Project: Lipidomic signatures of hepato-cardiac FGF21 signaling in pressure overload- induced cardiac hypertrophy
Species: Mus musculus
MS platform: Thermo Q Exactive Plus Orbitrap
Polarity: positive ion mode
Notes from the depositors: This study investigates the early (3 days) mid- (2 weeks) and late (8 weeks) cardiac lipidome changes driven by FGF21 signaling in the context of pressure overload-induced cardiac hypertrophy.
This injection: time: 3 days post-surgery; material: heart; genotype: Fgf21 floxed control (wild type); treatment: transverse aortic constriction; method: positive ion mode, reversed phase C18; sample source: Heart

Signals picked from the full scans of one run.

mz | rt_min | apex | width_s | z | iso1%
834.584 | 9.75 | 1.3e6 | 15 | 1 | 60
906.669 | 9.75 | 4.9e5 | 20 | 1 | 67
714.544 | 9.75 | 2.5e5 | 13 | 1 | 45
758.607 | 9.75 | 2.5e5 | 15 | 1 | 49
798.598 | 9.75 | 2.1e5 | 13 | 1 | 69
783.635 | 9.75 | 1.8e5 | 15 | - | -
195.122 | 9.75 | 1.7e5 | 10 | - | -
194.374 | 9.75 | 1.7e5 | 10 | - | -
772.622 | 9.75 | 1.4e5 | 10 | - | -
732.610 | 9.75 | 1.3e5 | 20 | - | -
852.608 | 9.75 | 1.2e5 | 6 | - | -
628.490 | 9.75 | 1.2e5 | 8 | - | -
194.372 | 9.75 | 9.2e4 | 13 | - | -
768.794 | 9.75 | 8.6e4 | 10 | - | -
446.310 | 9.75 | 7.5e4 | 9 | - | -
771.546 | 9.78 | 1.0e6 | 9 | 1 | 14
537.535 | 9.78 | 8.1e5 | 18 | - | -
791.538 | 9.78 | 7.7e5 | 26 | - | -
776.617 | 9.78 | 2.6e5 | 8 | - | -
341.304 | 9.78 | 2.1e5 | 13 | - | -
631.566 | 9.78 | 1.8e5 | 13 | 1 | 50
759.638 | 9.78 | 1.3e5 | 17 | - | -
751.547 | 9.78 | 1.3e5 | 8 | - | -
732.555 | 9.78 | 1.2e5 | 23 | - | -
425.490 | 9.78 | 1.2e5 | 44 | - | -
629.516 | 9.78 | 1.1e5 | 9 | - | -
226.159 | 9.78 | 9.5e4 | 10 | - | -
540.447 | 9.78 | 8.2e4 | 14 | - | -
168.102 | 9.78 | 7.8e4 | 33 | - | -
224.128 | 9.79 | 1.4e6 | 7 | - | -
764.561 | 9.79 | 1.3e6 | 10 | 1 | 40
869.673 | 9.79 | 1.3e6 | 13 | 1 | 54
855.638 | 9.79 | 3.0e5 | 12 | 1 | 46
192.262 | 9.79 | 2.1e5 | 8 | - | -
869.653 | 9.79 | 1.7e5 | 14 | 1 | 55
222.112 | 9.79 | 1.3e5 | 43 | - | -
628.502 | 9.79 | 1.1e5 | 9 | - | -
201.773 | 9.79 | 9.5e4 | 8 | - | -
595.915 | 9.79 | 6.8e4 | 15 | - | -
855.657 | 9.81 | 1.9e6 | 13 | 1 | 47
784.585 | 9.81 | 6.7e5 | 19 | 1 | 58
790.574 | 9.81 | 6.0e5 | 22 | 1 | 58
851.606 | 9.81 | 4.3e5 | 12 | - | -
874.631 | 9.81 | 3.7e5 | 12 | 1 | 75
826.605 | 9.81 | 1.7e5 | 14 | 1 | 52
767.851 | 9.81 | 1.6e5 | 6 | - | -
883.688 | 9.81 | 1.6e5 | 12 | - | -
827.627 | 9.81 | 1.4e5 | 14 | - | -
784.641 | 9.81 | 1.2e5 | 6 | - | -
192.260 | 9.81 | 1.1e5 | 10 | - | -
595.664 | 9.81 | 1.1e5 | 7 | - | -
238.227 | 9.81 | 9.5e4 | 153 | - | -
267.159 | 9.81 | 9.0e4 | 42 | - | -
627.485 | 9.81 | 8.0e4 | 10 | - | -
604.538 | 9.81 | 7.3e4 | 14 | - | -
538.539 | 9.82 | 2.8e5 | 14 | - | -
628.512 | 9.82 | 1.8e5 | 10 | - | -
325.200 | 9.82 | 7.6e4 | 13 | - | -
1486.120 | 9.84 | 3.0e5 | 9 | 1 | 93
806.508 | 9.84 | 2.6e5 | 17 | 1 | 45
1283.818 | 9.84 | 1.3e5 | 8 | - | -
764.525 | 9.84 | 1.3e5 | 20 | - | -
790.535 | 9.85 | 1.5e6 | 26 | - | -
792.588 | 9.85 | 5.9e5 | 22 | - | -
777.646 | 9.85 | 5.4e5 | 11 | 1 | 53
771.619 | 9.85 | 3.7e5 | 8 | - | -
831.573 | 9.85 | 1.5e5 | 31 | - | -
893.656 | 9.85 | 1.2e5 | 27 | - | -
668.619 | 9.85 | 1.2e5 | 19 | - | -
737.579 | 9.85 | 9.7e4 | 10 | - | -
816.589 | 9.85 | 8.8e4 | 10 | - | -
568.063 | 9.85 | 8.8e4 | 13 | - | -
180.102 | 9.85 | 8.8e4 | 25 | - | -
193.122 | 9.85 | 8.2e4 | 71 | - | -
186.196 | 9.85 | 7.6e4 | 115 | - | -
540.535 | 9.88 | 3.2e5 | 11 | 1 | 42
168.157 | 9.88 | 2.0e5 | 330 | - | -
704.516 | 9.88 | 6.9e4 | 28 | - | -
653.551 | 9.90 | 3.4e5 | 11 | 1 | 61
822.599 | 9.90 | 2.1e5 | 10 | 1 | 56
180.138 | 9.90 | 1.5e5 | 33 | - | -
908.674 | 9.90 | 9.6e4 | 10 | - | -
329.005 | 9.90 | 7.7e4 | 200 | - | -
881.673 | 9.91 | 2.3e5 | 10 | 1 | 69
892.653 | 9.91 | 2.1e5 | 23 | - | -
638.656 | 9.93 | 2.4e5 | 61 | - | -
895.690 | 9.93 | 1.5e5 | 9 | 1 | 45
608.525 | 9.93 | 1.0e5 | 16 | - | -
337.273 | 9.93 | 9.8e4 | 14 | - | -
328.196 | 9.93 | 8.1e4 | 60 | - | -
444.295 | 9.93 | 7.0e4 | 20 | - | -
186.185 | 9.93 | 6.9e4 | 20 | - | -
816.551 | 9.96 | 6.8e5 | 10 | 1 | 48
617.514 | 9.96 | 1.6e5 | 8 | 1 | 43
833.587 | 9.96 | 1.6e5 | 14 | - | -
195.122 | 9.96 | 1.5e5 | 9 | - | -
824.558 | 9.96 | 1.1e5 | 16 | - | -
628.783 | 9.96 | 7.8e4 | 16 | - | -
796.621 | 9.98 | 2.0e6 | 21 | 1 | 52
870.598 | 9.98 | 3.6e5 | 16 | 1 | 53
662.572 | 9.98 | 2.5e5 | 11 | 1 | 47
582.593 | 9.98 | 1.3e5 | 22 | - | -
740.557 | 9.98 | 1.1e5 | 14 | 1 | 60
767.604 | 9.98 | 1.1e5 | 15 | - | -
676.588 | 9.98 | 1.0e5 | 6 | - | -
806.636 | 9.98 | 1.0e5 | 12 | 1 | 55
352.232 | 9.98 | 9.6e4 | 26 | - | -
655.470 | 9.98 | 8.1e4 | 4 | - | -
838.534 | 9.98 | 6.9e4 | 5 | - | -
724.532 | 9.98 | 6.8e4 | 17 | - | -
624.640 | 10.00 | 3.4e5 | 51 | - | -
639.496 | 10.00 | 1.7e5 | 7 | - | -
812.519 | 10.00 | 1.1e5 | 11 | - | -
416.373 | 10.00 | 6.8e4 | 33 | - | -
832.584 | 10.02 | 2.5e5 | 23 | - | -
856.582 | 10.02 | 2.0e5 | 14 | 1 | 68
814.536 | 10.02 | 1.2e5 | 14 | 1 | 45
639.659 | 10.02 | 9.3e4 | 84 | - | -
366.248 | 10.02 | 8.5e4 | 19 | - | -
1433.010 | 10.02 | 7.3e4 | 10 | - | -
772.586 | 10.03 | 4.4e5 | 13 | 1 | 50
828.551 | 10.03 | 2.3e5 | 11 | 1 | 44
812.659 | 10.03 | 1.7e5 | 11 | 1 | 52
707.492 | 10.03 | 8.6e4 | 30 | - | -
448.290 | 10.03 | 7.6e4 | 40 | - | -
169.170 | 10.05 | 1.1e6 | 248 | 1 | 15
842.604 | 10.05 | 4.2e5 | 10 | 1 | 53
164.143 | 10.06 | 4.4e5 | 261 | 1 | 13
716.508 | 10.06 | 3.8e5 | 11 | 2 | 85
478.007 | 10.06 | 1.4e5 | 10 | 3 | 88
318.315 | 10.06 | 7.1e4 | 52 | - | -
884.613 | 10.08 | 2.8e5 | 9 | 1 | 63
804.590 | 10.08 | 1.7e5 | 21 | - | -
606.671 | 10.08 | 1.1e5 | 16 | - | -
185.983 | 10.08 | 1.1e5 | 153 | - | -
728.560 | 10.08 | 9.8e4 | 23 | 1 | 47
596.609 | 10.08 | 9.3e4 | 81 | - | -
392.264 | 10.08 | 8.3e4 | 27 | - | -
766.572 | 10.09 | 5.0e5 | 12 | 1 | 54
1432.006 | 10.09 | 9.8e4 | 9 | - | -
858.578 | 10.09 | 8.8e4 | 11 | 1 | 53
920.685 | 10.12 | 1.7e5 | 15 | 1 | 58
766.536 | 10.13 | 9.2e5 | 9 | 1 | 45
858.598 | 10.13 | 5.2e5 | 13 | 1 | 53
846.637 | 10.13 | 4.4e5 | 20 | 1 | 61
802.644 | 10.13 | 3.1e5 | 12 | 1 | 54
195.122 | 10.13 | 1.6e5 | 6 | - | -
788.518 | 10.13 | 7.8e4 | 5 | - | -
227.175 | 10.13 | 7.0e4 | 8 | - | -
714.544 | 10.15 | 4.6e5 | 13 | 1 | 44
1488.135 | 10.15 | 9.9e4 | 9 | - | -
874.572 | 10.15 | 8.2e4 | 8 | - | -
834.583 | 10.18 | 1.3e6 | 15 | 1 | 51
1488.096 | 10.18 | 1.0e6 | 9 | 1 | 91
862.613 | 10.18 | 1.0e6 | 15 | 1 | 58
606.420 | 10.18 | 8.5e4 | 23 | - | -
808.225 | 10.18 | 7.0e4 | 13 | - | -
603.534 | 10.21 | 8.8e5 | 12 | 1 | 40
894.669 | 10.21 | 6.0e5 | 21 | 1 | 64
831.658 | 10.21 | 3.0e5 | 14 | - | -
845.673 | 10.21 | 2.5e5 | 12 | 1 | 55
880.653 | 10.21 | 1.2e5 | 14 | - | -
493.589 | 10.21 | 9.4e4 | 13 | - | -
184.073 | 10.24 | 1.6e6 | 10 | 1 | 7
797.652 | 10.24 | 6.2e5 | 14 | 1 | 50
851.634 | 10.24 | 3.1e5 | 14 | 1 | 21
888.647 | 10.24 | 2.0e5 | 14 | 1 | 81
824.644 | 10.24 | 1.0e5 | 10 | - | -
194.262 | 10.24 | 9.3e4 | 9 | - | -
181.122 | 10.24 | 8.9e4 | 75 | - | -
894.646 | 10.24 | 8.3e4 | 16 | - | -
635.540 | 10.27 | 1.5e6 | 12 | 1 | 46
526.292 | 10.27 | 9.3e5 | 11 | 1 | 26
385.273 | 10.27 | 2.8e5 | 14 | - | -
392.292 | 10.27 | 2.8e5 | 11 | - | -
758.541 | 10.27 | 2.0e5 | 15 | 1 | 49
986.171 | 10.27 | 1.9e5 | 15 | 2 | 68
759.536 | 10.27 | 1.3e5 | 11 | - | -
1464.132 | 10.27 | 1.1e5 | 8 | - | -
857.656 | 10.27 | 9.0e4 | 15 | - | -
503.319 | 10.27 | 7.8e4 | 36 | - | -
388.232 | 10.27 | 7.1e4 | 9 | - | -
603.501 | 10.27 | 7.0e4 | 10 | - | -
803.627 | 10.27 | 6.8e4 | 12 | - | -
863.662 | 10.30 | 1.6e6 | 11 | 1 | 62
877.679 | 10.30 | 8.9e5 | 13 | 1 | 64
508.282 | 10.30 | 8.8e5 | 12 | 1 | 25
1496.140 | 10.30 | 3.4e5 | 11 | 1 | 71
625.644 | 10.30 | 1.6e5 | 48 | - | -
891.694 | 10.30 | 1.5e5 | 7 | - | -
710.572 | 10.30 | 1.0e5 | 14 | - | -
703.575 | 10.30 | 8.0e4 | 21 | - | -
198.569 | 10.30 | 7.8e4 | 6 | - | -
775.844 | 10.30 | 7.6e4 | 11 | - | -
727.547 | 10.30 | 7.2e4 | 13 | - | -
580.493 | 10.30 | 7.1e4 | 6 | - | -
870.669 | 10.32 | 6.4e5 | 22 | 1 | 52
657.449 | 10.32 | 2.0e5 | 16 | 3 | 132
195.122 | 10.32 | 1.6e5 | 9 | - | -
877.657 | 10.32 | 1.3e5 | 13 | - | -
833.657 | 10.32 | 1.1e5 | 10 | - | -
658.453 | 10.32 | 8.1e4 | 16 | - | -
552.535 | 10.34 | 1.0e6 | 10 | 1 | 36
534.524 | 10.34 | 6.8e5 | 10 | 1 | 35
829.678 | 10.34 | 3.7e5 | 13 | 1 | 59
823.640 | 10.34 | 3.4e5 | 18 | - | -
985.669 | 10.34 | 1.9e5 | 16 | 1 | 71
764.616 | 10.34 | 1.6e5 | 15 | 1 | 56
508.897 | 10.34 | 1.0e5 | 11 | - | -
639.640 | 10.34 | 8.6e4 | 9 | - | -
224.128 | 10.35 | 1.7e6 | 192 | 1 | 14
814.514 | 10.35 | 2.2e5 | 15 | - | -
502.316 | 10.35 | 2.2e5 | 67 | - | -
432.280 | 10.35 | 1.1e5 | 222 | - | -
596.572 | 10.37 | 9.3e4 | 7 | - | -
589.566 | 10.37 | 7.1e4 | 13 | - | -
194.117 | 10.38 | 5.3e5 | 221 | - | -
226.159 | 10.38 | 8.0e4 | 95 | - | -
798.540 | 10.39 | 1.8e6 | 29 | 1 | 49
784.585 | 10.39 | 3.1e5 | 15 | - | -
832.655 | 10.39 | 1.6e5 | 27 | - | -
582.593 | 10.39 | 1.2e5 | 20 | - | -
833.476 | 10.39 | 8.8e4 | 7 | - | -
493.338 | 10.39 | 8.7e4 | 14 | - | -
870.648 | 10.39 | 7.0e4 | 16 | - | -
685.560 | 10.39 | 6.9e4 | 13 | - | -
749.531 | 10.39 | 6.8e4 | 18 | - | -
1174.843 | 10.41 | 8.0e4 | 6 | 1 | 62
540.535 | 10.42 | 1.5e5 | 9 | - | -
444.295 | 10.42 | 6.9e4 | 56 | - | -
1087.738 | 10.44 | 3.0e5 | 10 | 1 | 74
824.557 | 10.44 | 1.4e5 | 9 | - | -
957.674 | 10.44 | 9.2e4 | 8 | 1 | 75
778.643 | 10.45 | 1.6e5 | 14 | 1 | 47
665.551 | 10.45 | 1.5e5 | 13 | 1 | 52
907.690 | 10.45 | 1.0e5 | 12 | - | -
816.589 | 10.45 | 9.9e4 | 29 | - | -
832.621 | 10.45 | 7.3e4 | 12 | - | -
850.572 | 10.45 | 6.8e4 | 20 | - | -
828.551 | 10.47 | 7.3e5 | 12 | - | -
893.674 | 10.47 | 1.8e5 | 10 | - | -
796.620 | 10.47 | 1.7e5 | 9 | - | -
892.653 | 10.47 | 1.2e5 | 19 | - | -
584.561 | 10.48 | 9.8e4 | 11 | - | -
1109.720 | 10.48 | 8.2e4 | 8 | 1 | 90
868.653 | 10.48 | 7.4e4 | 21 | - | -
195.122 | 10.49 | 1.5e5 | 15 | - | -
850.533 | 10.49 | 9.6e4 | 11 | - | -
1145.791 | 10.49 | 6.8e4 | 8 | - | -
829.554 | 10.51 | 3.6e5 | 13 | 1 | 18
742.574 | 10.51 | 2.6e5 | 30 | 1 | 53
162.076 | 10.51 | 1.7e5 | 231 | - | -
1237.814 | 10.51 | 1.5e5 | 9 | 1 | 56
882.669 | 10.53 | 2.2e5 | 16 | 1 | 56
842.604 | 10.53 | 7.6e4 | 25 | 1 | 62
328.196 | 10.55 | 9.1e4 | 175 | - | -
846.598 | 10.57 | 4.5e5 | 13 | 1 | 51
240.243 | 10.57 | 1.5e5 | 267 | - | -
700.588 | 10.59 | 3.4e5 | 10 | 1 | 47
313.273 | 10.59 | 2.2e5 | 13 | - | -
685.552 | 10.59 | 7.5e4 | 5 | - | -
686.572 | 10.61 | 9.6e5 | 11 | 1 | 43
663.496 | 10.61 | 9.3e5 | 9 | 1 | 44
679.470 | 10.61 | 3.1e5 | 9 | - | -
804.660 | 10.61 | 2.4e5 | 32 | 1 | 53
641.514 | 10.61 | 1.1e5 | 10 | - | -
728.620 | 10.61 | 6.8e4 | 6 | - | -
768.588 | 10.62 | 8.1e5 | 20 | 1 | 45
820.523 | 10.62 | 1.5e5 | 23 | 1 | 54
742.636 | 10.62 | 1.2e5 | 10 | 1 | 55
856.582 | 10.64 | 1.8e5 | 32 | 1 | 56
793.619 | 10.64 | 9.7e4 | 18 | - | -
851.635 | 10.65 | 1.0e6 | 19 | - | -
195.123 | 10.65 | 1.6e5 | 9 | - | -
371.280 | 10.65 | 1.4e5 | 9 | 2 | 43
706.538 | 10.65 | 8.6e4 | 12 | 1 | 44
768.635 | 10.67 | 1.8e5 | 13 | 1 | 48
698.510 | 10.67 | 8.2e4 | 9 | - | -
676.528 | 10.68 | 7.0e5 | 13 | 1 | 38
741.556 | 10.68 | 3.0e5 | 10 | 1 | 35
473.264 | 10.68 | 9.6e4 | 45 | - | -
851.618 | 10.68 | 7.7e4 | 11 | - | -
850.632 | 10.70 | 1.8e6 | 19 | - | -
872.614 | 10.70 | 1.3e5 | 14 | 1 | 51
211.193 | 10.70 | 1.1e5 | 22 | - | -
660.558 | 10.71 | 2.2e5 | 9 | 1 | 43
852.638 | 10.72 | 2.7e5 | 18 | 1 | 22
434.274 | 10.74 | 7.0e4 | 84 | - | -
754.575 | 10.78 | 6.5e5 | 12 | 1 | 43
195.122 | 10.78 | 1.6e5 | 4 | - | -
225.209 | 10.78 | 1.3e5 | 23 | - | -
804.552 | 10.78 | 1.1e5 | 17 | 1 | 46
800.557 | 10.79 | 7.0e5 | 10 | 1 | 48
884.613 | 10.79 | 1.5e5 | 17 | 1 | 52
822.539 | 10.79 | 1.1e5 | 9 | 1 | 63
306.191 | 10.81 | 8.5e4 | 53 | - | -
288.180 | 10.81 | 7.3e4 | 166 | - | -
828.590 | 10.81 | 7.1e4 | 11 | - | -
689.512 | 10.83 | 5.7e5 | 12 | 1 | 47
578.551 | 10.83 | 2.3e5 | 9 | 1 | 33
705.486 | 10.83 | 2.2e5 | 13 | 1 | 53
560.540 | 10.83 | 1.2e5 | 9 | 1 | 36
865.678 | 10.83 | 8.0e4 | 10 | - | -
490.337 | 10.83 | 7.0e4 | 52 | - | -
726.603 | 10.85 | 3.2e5 | 14 | 1 | 50
711.567 | 10.85 | 1.8e5 | 13 | 1 | 53
768.651 | 10.85 | 1.2e5 | 11 | 1 | 52
712.588 | 10.87 | 7.1e5 | 13 | 1 | 48
865.648 | 10.87 | 7.8e4 | 21 | - | -
838.533 | 10.88 | 2.1e5 | 16 | 1 | 52
339.289 | 10.88 | 1.4e5 | 15 | - | -
708.834 | 10.88 | 7.0e4 | 7 | - | -
770.606 | 10.90 | 1.9e6 | 18 | 1 | 46
862.614 | 10.90 | 2.0e5 | 15 | - | -
804.591 | 10.90 | 1.5e5 | 15 | 1 | 54
667.530 | 10.90 | 6.8e4 | 10 | - | -
690.580 | 10.91 | 8.0e4 | 34 | - | -
833.530 | 10.91 | 7.5e4 | 10 | - | -
851.487 | 10.91 | 7.5e4 | 10 | - | -
416.264 | 10.91 | 7.5e4 | 80 | - | -
816.551 | 10.93 | 1.8e6 | 13 | 1 | 46
1496.104 | 10.93 | 1.5e5 | 8 | 1 | 81
654.555 | 10.93 | 1.1e5 | 19 | - | -
803.663 | 10.93 | 7.1e4 | 13 | - | -
476.321 | 10.93 | 6.8e4 | 109 | - | -
881.674 | 10.94 | 3.2e5 | 11 | 1 | 55
895.690 | 10.94 | 2.2e5 | 11 | - | -
184.181 | 10.94 | 2.0e5 | 308 | - | -
747.638 | 10.94 | 1.8e5 | 9 | 1 | 50
793.540 | 10.94 | 8.5e4 | 5 | - | -
852.620 | 10.94 | 8.1e4 | 9 | 1 | 66
784.586 | 10.96 | 2.2e5 | 21 | - | -
832.526 | 10.96 | 1.5e5 | 12 | - | -
733.558 | 10.96 | 1.4e5 | 21 | - | -
789.649 | 10.96 | 9.3e4 | 14 | 1 | 46
388.211 | 10.96 | 6.9e4 | 196 | - | -
858.696 | 10.97 | 7.7e4 | 7 | 1 | 64
176.139 | 10.97 | 6.8e4 | 46 | - | -
724.525 | 10.99 | 4.2e5 | 15 | 1 | 48
738.586 | 10.99 | 3.2e5 | 10 | 1 | 52
780.590 | 10.99 | 2.3e5 | 7 | 1 | 62
830.664 | 10.99 | 1.2e5 | 9 | 1 | 55
334.222 | 10.99 | 1.1e5 | 53 | - | -
832.621 | 10.99 | 9.1e4 | 17 | 1 | 44
422.274 | 10.99 | 8.4e4 | 50 | - | -
629.550 | 10.99 | 8.2e4 | 8 | - | -
820.585 | 11.01 | 4.5e5 | 24 | 1 | 52
732.554 | 11.01 | 3.4e5 | 21 | - | -
857.675 | 11.01 | 1.3e5 | 11 | - | -
859.672 | 11.01 | 9.7e4 | 19 | - | -
814.533 | 11.01 | 9.2e4 | 16 | 1 | 53
871.690 | 11.01 | 7.6e4 | 9 | - | -
822.637 | 11.02 | 1.3e6 | 21 | - | -
749.568 | 11.02 | 1.4e5 | 13 | - | -
822.598 | 11.04 | 2.7e5 | 13 | 1 | 46
748.565 | 11.07 | 2.9e5 | 15 | - | -
1454.093 | 11.07 | 7.4e4 | 11 | 1 | 98
652.551 | 11.08 | 7.2e5 | 10 | 1 | 42
823.640 | 11.08 | 6.8e5 | 20 | 1 | 27
858.669 | 11.08 | 1.9e5 | 18 | - | -
774.541 | 11.10 | 1.7e6 | 10 | 1 | 46
796.524 | 11.10 | 2.0e5 | 9 | 1 | 48
839.663 | 11.10 | 1.9e5 | 6 | 1 | 60
853.679 | 11.10 | 1.6e5 | 10 | 1 | 54
611.540 | 11.10 | 1.1e5 | 12 | 1 | 43
790.515 | 11.10 | 8.6e4 | 9 | - | -
460.326 | 11.10 | 7.0e4 | 78 | - | -
835.588 | 11.12 | 1.0e5 | 13 | - | -
484.282 | 11.12 | 9.7e4 | 9 | - | -
502.292 | 11.12 | 9.3e4 | 12 | - | -
860.614 | 11.15 | 3.2e5 | 13 | 1 | 53
766.611 | 11.15 | 2.0e5 | 38 | 1 | 50
896.685 | 11.18 | 4.0e5 | 14 | 1 | 60
871.671 | 11.18 | 7.1e4 | 10 | - | -
848.650 | 11.21 | 9.8e4 | 22 | - | -
863.617 | 11.23 | 1.3e6 | 13 | 1 | 31
888.646 | 11.23 | 1.1e6 | 14 | 1 | 51
542.884 | 11.23 | 1.1e5 | 13 | - | -
886.621 | 11.23 | 6.9e4 | 25 | - | -
898.690 | 11.23 | 6.9e4 | 11 | - | -
184.073 | 11.24 | 1.5e6 | 14 | 1 | 6
684.203 | 11.24 | 4.6e5 | 10 | 1 | 56
804.552 | 11.24 | 2.0e5 | 18 | - | -
906.667 | 11.24 | 9.4e4 | 12 | 1 | 52
542.566 | 11.24 | 6.8e4 | 81 | - | -
920.684 | 11.26 | 5.8e5 | 15 | 1 | 62
805.629 | 11.26 | 2.2e5 | 21 | - | -
865.678 | 11.26 | 1.3e5 | 14 | 1 | 63
879.693 | 11.26 | 8.7e4 | 13 | 1 | 59
817.691 | 11.27 | 2.5e5 | 13 | 1 | 58
741.628 | 11.27 | 1.1e5 | 11 | - | -
486.407 | 11.27 | 1.0e5 | 10 | - | -
884.613 | 11.29 | 4.3e5 | 22 | 1 | 55
793.629 | 11.29 | 1.4e5 | 16 | - | -
918.686 | 11.29 | 1.0e5 | 11 | 1 | 70
800.556 | 11.30 | 6.5e5 | 23 | 1 | 48
804.590 | 11.30 | 1.4e5 | 17 | - | -
782.121 | 11.30 | 8.5e4 | 13 | - | -
900.586 | 11.30 | 8.4e4 | 16 | - | -
788.096 | 11.30 | 7.9e4 | 12 | - | -
